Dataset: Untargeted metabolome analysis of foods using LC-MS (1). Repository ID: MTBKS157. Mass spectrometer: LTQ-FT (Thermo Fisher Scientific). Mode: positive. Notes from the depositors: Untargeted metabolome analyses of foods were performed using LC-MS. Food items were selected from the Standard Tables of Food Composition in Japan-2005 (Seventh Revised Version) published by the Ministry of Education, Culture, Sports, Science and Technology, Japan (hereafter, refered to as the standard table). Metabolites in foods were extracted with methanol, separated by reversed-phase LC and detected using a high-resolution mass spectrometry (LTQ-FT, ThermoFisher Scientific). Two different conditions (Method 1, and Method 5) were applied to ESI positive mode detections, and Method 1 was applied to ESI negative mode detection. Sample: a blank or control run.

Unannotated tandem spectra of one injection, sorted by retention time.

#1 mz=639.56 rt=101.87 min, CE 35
187.13(5)|201.21(8)|221.32(5)|249.39(5)|261.03(5)|282.22(4)|283.96(4)|353.29(4)|371.27(29)|373.69(3)|385.09(8)|389.00(28)|389.63(10)|399.46(7)|407.27(3)|423.39(7)|425.01(3)|481.00(10)|563.39(8)|593.60(8)|611.67(43)|620.56(4)|621.63(100)|622.56(9)

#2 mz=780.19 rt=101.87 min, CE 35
321.39(26)|457.27(21)|513.44(13)|589.04(18)|624.17(35)|658.29(13)|673.67(35)|691.17(77)|709.47(18)|711.06(71)|719.52(15)|738.22(36)|744.31(100)|761.46(13)|763.37(39)

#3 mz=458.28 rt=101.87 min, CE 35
167.46(14)|183.12(14)|187.94(15)|204.93(10)|206.92(27)|208.07(11)|237.04(15)|255.14(7)|273.33(13)|278.96(9)|281.18(16)|295.07(14)|308.74(6)|313.22(9)|353.27(26)|372.10(12)|379.40(22)|387.16(8)|388.56(16)|405.10(20)|409.37(18)|422.44(36)|423.11(13)|425.59(34)|440.23(100)|441.24(68)|458.11(74)

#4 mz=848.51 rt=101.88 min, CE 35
311.17(17)|477.47(19)|593.15(22)|676.61(30)|681.22(94)|736.04(25)|744.36(34)|750.50(59)|768.73(38)|769.62(20)|829.23(25)|831.05(100)

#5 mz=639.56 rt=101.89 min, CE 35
201.25(6)|221.54(8)|228.85(3)|249.02(11)|319.13(9)|341.02(8)|369.28(27)|371.38(34)|379.20(4)|389.40(100)|406.55(7)|424.96(8)|493.50(5)|540.17(10)|553.57(12)|582.47(19)|603.78(3)|611.54(30)|620.71(26)|621.69(68)

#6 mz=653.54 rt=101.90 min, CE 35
215.27(15)|229.14(27)|246.83(21)|265.07(34)|265.80(32)|313.22(26)|325.64(32)|355.40(33)|359.17(19)|383.39(40)|389.13(51)|401.44(100)|422.69(41)|431.11(23)|445.17(20)|447.37(98)|486.57(20)|536.65(34)|538.02(15)|583.57(37)|598.70(26)|599.42(18)|617.65(71)|625.83(18)|635.57(95)|636.27(75)

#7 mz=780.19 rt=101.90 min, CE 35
320.58(25)|335.17(50)|413.58(26)|515.68(20)|617.82(23)|656.78(20)|673.68(68)|691.84(47)|721.90(18)|729.61(29)|746.87(100)|762.20(94)

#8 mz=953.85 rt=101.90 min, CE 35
460.29(14)|646.74(29)|701.69(40)|709.67(27)|765.82(5)|832.80(13)|848.47(37)|904.41(34)|936.41(100)|937.10(6)|938.03(81)|953.98(58)

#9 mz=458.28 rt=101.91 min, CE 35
204.06(18)|205.04(18)|206.94(48)|229.03(7)|244.24(22)|251.06(25)|255.19(42)|265.15(39)|286.45(25)|330.56(11)|353.39(22)|369.44(37)|372.31(29)|387.26(7)|391.29(23)|401.25(16)|404.00(25)|409.34(28)|411.87(47)|412.62(25)|421.33(28)|422.21(21)|426.72(6)|427.85(29)|440.27(100)|441.17(65)

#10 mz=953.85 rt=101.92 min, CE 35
329.18(9)|330.42(11)|448.14(7)|703.46(8)|831.51(17)|936.33(57)|937.72(100)|953.94(29)

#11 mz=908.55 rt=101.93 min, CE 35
329.52(12)|373.09(13)|387.94(62)|440.84(35)|517.16(31)|521.40(54)|651.27(22)|653.28(59)|681.73(41)|743.55(43)|787.03(100)|819.60(24)|834.68(20)|838.88(35)|889.81(22)|891.33(88)

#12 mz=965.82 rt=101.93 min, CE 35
431.00(22)|466.27(7)|473.25(5)|569.41(3)|625.97(8)|670.91(10)|737.29(6)|739.50(14)|751.41(7)|755.64(9)|767.12(21)|787.84(4)|898.59(17)|910.12(10)|948.26(24)|949.75(100)

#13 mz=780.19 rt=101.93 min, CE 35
397.44(29)|453.50(10)|503.78(69)|606.69(34)|640.08(51)|672.51(17)|697.98(17)|720.09(17)|724.20(13)|726.68(14)|730.98(100)|743.69(33)|744.85(61)|761.61(24)|762.30(32)|779.93(41)

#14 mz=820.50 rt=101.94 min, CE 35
265.16(10)|269.26(6)|309.22(7)|441.29(7)|477.00(11)|477.61(8)|503.41(5)|539.31(8)|565.55(10)|611.32(14)|715.50(15)|724.68(12)|743.85(5)|750.04(6)|772.20(8)|803.33(100)

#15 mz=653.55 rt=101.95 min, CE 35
211.27(12)|215.30(29)|239.14(28)|265.18(10)|297.40(6)|334.97(6)|341.33(10)|359.39(27)|361.37(15)|369.20(11)|372.44(22)|383.33(21)|389.00(13)|400.96(12)|425.38(6)|429.29(15)|429.96(10)|439.42(14)|443.73(7)|445.27(23)|523.70(13)|568.49(8)|598.97(25)|599.58(40)|612.05(34)|635.11(100)|635.82(17)|636.55(16)

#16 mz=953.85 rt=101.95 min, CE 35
311.35(16)|333.16(25)|352.66(7)|431.93(6)|475.21(8)|551.46(25)|611.65(7)|621.51(9)|655.93(6)|671.82(4)|700.32(11)|702.64(8)|788.69(5)|830.13(5)|836.90(10)|852.54(7)|882.41(9)|894.75(5)|895.92(9)|918.21(6)|935.21(4)|936.43(100)|937.18(49)|937.92(50)|938.52(19)|953.97(18)

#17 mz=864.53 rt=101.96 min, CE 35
309.33(4)|325.33(8)|331.37(4)|419.49(15)|431.58(12)|435.33(3)|501.40(5)|549.23(10)|564.09(10)|595.04(9)|639.41(6)|655.30(7)|742.93(14)|743.57(48)|775.85(7)|803.35(6)|818.10(3)|828.60(4)|847.20(100)|864.73(14)

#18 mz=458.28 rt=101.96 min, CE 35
136.78(26)|140.99(26)|176.00(5)|185.25(9)|187.01(21)|211.26(7)|243.45(12)|254.01(14)|255.78(9)|283.07(8)|288.29(7)|292.64(9)|303.23(4)|310.23(6)|321.21(22)|323.35(5)|339.22(6)|348.75(8)|353.03(8)|366.43(8)|385.08(5)|399.39(10)|408.97(6)|412.41(14)|422.44(11)|426.94(25)|440.34(100)|441.50(29)

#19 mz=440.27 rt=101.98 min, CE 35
140.91(16)|147.22(15)|159.27(17)|162.88(13)|169.05(37)|173.10(29)|213.31(24)|217.26(7)|239.27(24)|249.00(15)|257.22(10)|262.67(15)|295.10(5)|318.22(15)|359.23(22)|366.07(9)|370.45(18)|383.79(12)|386.72(5)|394.37(26)|404.36(45)|405.19(7)|409.45(21)|422.49(100)

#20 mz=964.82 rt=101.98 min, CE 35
430.54(19)|447.35(22)|594.63(14)|635.62(42)|689.01(18)|697.73(9)|705.22(40)|737.61(15)|739.63(100)|755.62(13)|800.96(13)|878.01(15)|906.02(10)|909.77(26)|929.71(11)|947.62(26)|950.01(41)|964.88(10)

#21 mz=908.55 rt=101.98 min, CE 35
353.26(3)|373.26(4)|397.37(3)|482.20(3)|538.65(11)|609.05(14)|683.31(4)|689.59(12)|697.17(8)|787.55(33)|841.71(8)|890.08(12)|891.41(100)|908.87(20)

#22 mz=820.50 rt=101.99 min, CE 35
329.26(10)|373.30(4)|391.33(3)|520.99(8)|531.44(3)|546.45(6)|551.40(4)|657.39(4)|685.30(5)|699.23(81)|699.86(3)|703.90(3)|771.39(5)|788.43(4)|801.79(9)|803.26(100)

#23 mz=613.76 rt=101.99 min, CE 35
289.32(27)|295.36(9)|297.74(30)|302.03(11)|347.44(29)|356.23(26)|357.60(11)|365.74(18)|427.38(31)|443.32(33)|479.54(12)|513.40(14)|533.55(21)|567.84(9)|568.85(9)|595.24(56)|596.22(100)

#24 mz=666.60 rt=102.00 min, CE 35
296.20(18)|398.97(24)|431.74(35)|439.08(12)|631.52(26)|639.79(46)|649.55(100)

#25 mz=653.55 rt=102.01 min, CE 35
189.18(8)|201.10(10)|204.96(9)|219.11(10)|265.61(23)|323.22(11)|368.95(18)|371.42(11)|383.43(83)|389.37(25)|401.22(46)|409.60(9)|411.25(8)|439.19(8)|443.53(25)|467.70(8)|471.33(18)|565.15(11)|593.68(9)|599.54(60)|600.54(19)|603.64(11)|622.31(19)|623.67(14)|625.50(23)|634.77(43)|635.63(100)|636.74(16)

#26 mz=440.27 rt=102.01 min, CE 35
132.85(9)|183.15(9)|188.67(17)|197.24(13)|202.13(5)|206.22(9)|229.22(10)|236.94(17)|242.36(25)|245.35(6)|254.05(7)|267.21(10)|277.16(6)|281.24(16)|295.13(9)|339.34(6)|347.19(7)|371.43(5)|390.67(18)|394.53(5)|399.58(13)|405.20(9)|406.36(7)|408.98(19)|421.32(16)|422.21(100)|423.53(21)|440.14(5)

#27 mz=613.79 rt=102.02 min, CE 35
266.99(41)|294.27(28)|305.24(30)|318.17(73)|336.97(100)|340.31(9)|351.14(39)|355.80(11)|357.96(38)|386.02(36)|389.12(50)|432.48(25)|484.10(42)|548.34(27)|555.72(29)|569.63(34)|576.37(42)|595.63(36)|596.34(38)

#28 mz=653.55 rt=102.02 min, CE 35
248.11(10)|265.47(10)|271.03(10)|285.16(9)|288.00(7)|355.60(10)|369.55(18)|383.23(34)|384.40(15)|390.21(11)|412.23(11)|429.84(14)|440.66(15)|443.40(22)|444.40(8)|446.12(8)|456.64(14)|465.41(14)|486.00(10)|507.35(8)|559.51(13)|573.52(15)|594.49(8)|600.66(19)|606.02(15)|623.66(7)|636.75(100)|637.46(37)

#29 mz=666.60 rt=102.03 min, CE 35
309.47(25)|395.43(18)|399.33(91)|635.57(28)|648.80(100)

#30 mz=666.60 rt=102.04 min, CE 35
171.60(20)|205.91(8)|233.09(15)|263.62(36)|312.20(24)|341.17(10)|407.63(11)|413.46(100)|501.59(71)|567.52(26)|582.33(37)|597.47(33)|617.60(15)|625.54(13)|640.40(11)|648.79(29)|649.47(6)

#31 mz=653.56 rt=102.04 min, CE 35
215.09(5)|219.56(9)|245.19(7)|327.22(8)|341.37(10)|359.32(4)|373.16(21)|383.97(14)|385.08(4)|387.35(13)|389.37(6)|401.25(3)|406.73(10)|443.31(24)|485.80(9)|523.71(5)|569.18(11)|594.17(16)|599.65(4)|617.18(16)|621.59(6)|635.53(100)

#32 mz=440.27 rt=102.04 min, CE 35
131.15(6)|201.24(9)|211.06(11)|223.21(7)|225.02(5)|235.22(9)|240.96(5)|253.75(12)|259.30(22)|275.35(9)|310.94(22)|312.53(19)|329.34(5)|339.54(26)|353.47(6)|362.99(8)|372.85(27)|386.88(12)|390.79(14)|404.89(22)|422.24(100)|423.16(45)

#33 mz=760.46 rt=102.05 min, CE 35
237.40(8)|266.95(8)|293.48(25)|309.41(8)|313.04(3)|353.08(8)|373.38(5)|397.43(3)|463.35(3)|507.37(9)|508.73(13)|540.74(12)|549.04(6)|551.41(21)|593.22(9)|618.50(5)|639.45(18)|655.74(18)|675.35(9)|704.08(9)|741.55(9)|743.16(100)|760.35(15)

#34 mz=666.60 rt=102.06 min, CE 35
193.26(42)|281.12(40)|283.29(80)|311.28(40)|312.86(54)|441.37(50)|508.44(31)|534.37(36)|563.26(17)|595.17(67)|607.04(23)|609.40(28)|610.39(58)|611.54(21)|613.51(14)|620.53(17)|630.57(55)|647.58(63)|648.72(100)

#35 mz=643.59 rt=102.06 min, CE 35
221.14(16)|279.95(11)|283.35(13)|288.31(7)|335.44(38)|346.07(12)|347.31(9)|371.17(16)|372.41(7)|374.21(16)|433.14(8)|434.23(100)|440.35(11)|441.10(8)|447.85(10)|489.87(11)|492.57(10)|495.27(13)|502.53(7)|505.37(9)|554.92(12)|571.74(12)|573.30(21)|583.66(8)|607.97(17)|612.64(18)|625.64(23)|626.50(59)

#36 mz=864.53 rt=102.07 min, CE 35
329.07(14)|366.72(8)|375.09(3)|476.95(8)|516.60(4)|537.99(6)|551.62(4)|565.20(3)|609.02(4)|639.13(4)|655.52(7)|714.89(9)|743.22(25)|759.41(7)|803.11(11)|822.14(7)|832.40(7)|845.70(4)|847.33(100)|864.89(4)

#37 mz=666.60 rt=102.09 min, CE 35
261.14(18)|373.39(11)|431.39(26)|460.66(16)|479.75(25)|498.43(35)|563.76(17)|565.50(21)|577.66(11)|599.08(45)|608.70(15)|641.68(8)|648.72(100)|649.72(15)

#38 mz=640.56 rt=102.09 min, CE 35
189.15(5)|259.03(11)|275.41(17)|293.25(6)|299.09(10)|303.08(16)|368.37(7)|370.24(8)|372.46(12)|373.44(9)|387.01(6)|389.25(52)|390.25(40)|406.92(9)|425.32(11)|426.32(9)|468.53(7)|552.52(14)|553.36(6)|584.36(14)|585.64(6)|593.53(7)|605.11(26)|611.69(39)|612.73(43)|621.38(46)|622.49(100)|623.64(30)

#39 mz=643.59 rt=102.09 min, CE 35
220.93(39)|256.31(13)|301.10(28)|336.39(12)|344.87(29)|373.31(18)|399.32(14)|432.42(15)|433.27(34)|439.04(24)|509.63(32)|545.52(82)|573.00(100)|612.22(40)|625.13(15)|626.25(74)

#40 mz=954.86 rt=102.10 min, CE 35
329.21(24)|431.11(4)|432.50(9)|434.19(5)|448.18(26)|682.75(24)|699.61(17)|727.76(15)|832.34(17)|849.81(11)|936.75(55)|937.56(14)|938.87(100)

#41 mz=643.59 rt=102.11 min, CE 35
287.06(27)|520.32(12)|573.22(41)|612.12(45)|615.00(32)|615.70(16)|625.95(100)|626.94(20)|627.58(17)|643.69(47)

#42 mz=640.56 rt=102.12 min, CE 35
201.12(10)|249.36(13)|283.37(7)|309.17(12)|315.72(11)|330.60(10)|343.40(8)|369.39(45)|370.31(20)|371.28(58)|372.19(20)|373.25(19)|387.33(16)|389.20(74)|390.47(30)|406.94(27)|412.90(6)|564.24(9)|573.78(8)|591.63(9)|594.61(10)|604.66(22)|611.62(100)|612.50(95)|613.12(9)|621.51(92)|622.48(91)|623.31(12)

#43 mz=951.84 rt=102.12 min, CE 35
449.01(9)|461.10(4)|509.69(4)|592.45(5)|648.41(4)|689.61(9)|697.83(10)|748.36(11)|763.14(4)|857.39(7)|891.13(7)|891.80(5)|908.00(14)|935.93(100)|951.81(5)

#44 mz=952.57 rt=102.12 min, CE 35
431.40(12)|450.36(4)|655.62(3)|697.57(4)|701.30(4)|831.56(6)|882.62(3)|898.94(4)|933.69(3)|935.76(100)|936.88(5)

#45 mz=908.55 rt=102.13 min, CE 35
329.28(21)|373.29(13)|477.20(20)|520.85(7)|549.03(12)|581.51(5)|611.53(6)|741.26(4)|772.71(5)|787.45(33)|890.22(16)|891.26(100)|908.42(7)

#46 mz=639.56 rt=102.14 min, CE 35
191.98(7)|204.30(8)|239.96(12)|279.08(9)|303.32(10)|341.44(32)|369.49(14)|370.33(14)|371.24(24)|372.09(18)|373.37(32)|374.38(18)|379.14(8)|388.37(13)|389.41(62)|390.24(35)|461.64(16)|555.63(38)|563.78(10)|573.46(7)|591.13(8)|604.06(7)|611.57(53)|612.54(71)|620.84(30)|621.75(40)|622.51(100)|623.48(31)

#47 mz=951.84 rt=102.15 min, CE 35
430.01(4)|431.37(17)|503.48(3)|563.45(3)|695.64(5)|891.79(12)|935.91(100)|952.16(6)

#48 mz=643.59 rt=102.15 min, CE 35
239.44(50)|242.93(50)|261.08(40)|266.76(73)|281.01(27)|320.41(46)|336.99(62)|343.13(40)|419.18(52)|458.36(22)|459.15(24)|461.08(30)|512.73(15)|513.95(24)|522.27(13)|523.62(38)|548.13(82)|550.50(63)|555.28(14)|556.45(19)|569.45(27)|591.27(13)|609.17(100)|627.34(87)|628.36(12)|643.34(13)

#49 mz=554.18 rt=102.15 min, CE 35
215.22(9)|220.86(8)|243.23(5)|255.08(10)|309.35(8)|311.11(21)|336.99(15)|345.29(6)|370.63(17)|377.44(5)|385.46(9)|409.59(9)|419.46(4)|454.20(21)|479.56(23)|485.87(9)|495.40(12)|507.96(5)|517.64(4)|518.76(29)|523.27(6)|535.36(16)|536.20(68)|537.27(100)

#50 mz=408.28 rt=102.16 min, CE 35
125.04(5)|172.77(6)|195.15(3)|203.08(5)|204.06(3)|219.38(8)|227.13(4)|245.33(5)|247.23(7)|254.95(5)|306.39(5)|323.52(7)|336.86(14)|341.36(3)|355.37(10)|357.14(9)|359.13(17)|363.17(6)|366.33(10)|372.95(11)|377.34(100)|380.49(5)|390.44(29)|391.40(27)

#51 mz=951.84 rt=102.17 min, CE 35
392.90(4)|433.08(4)|461.15(15)|479.09(5)|594.52(7)|602.75(13)|701.18(8)|702.09(10)|796.90(7)|933.50(6)|935.77(100)|952.00(33)
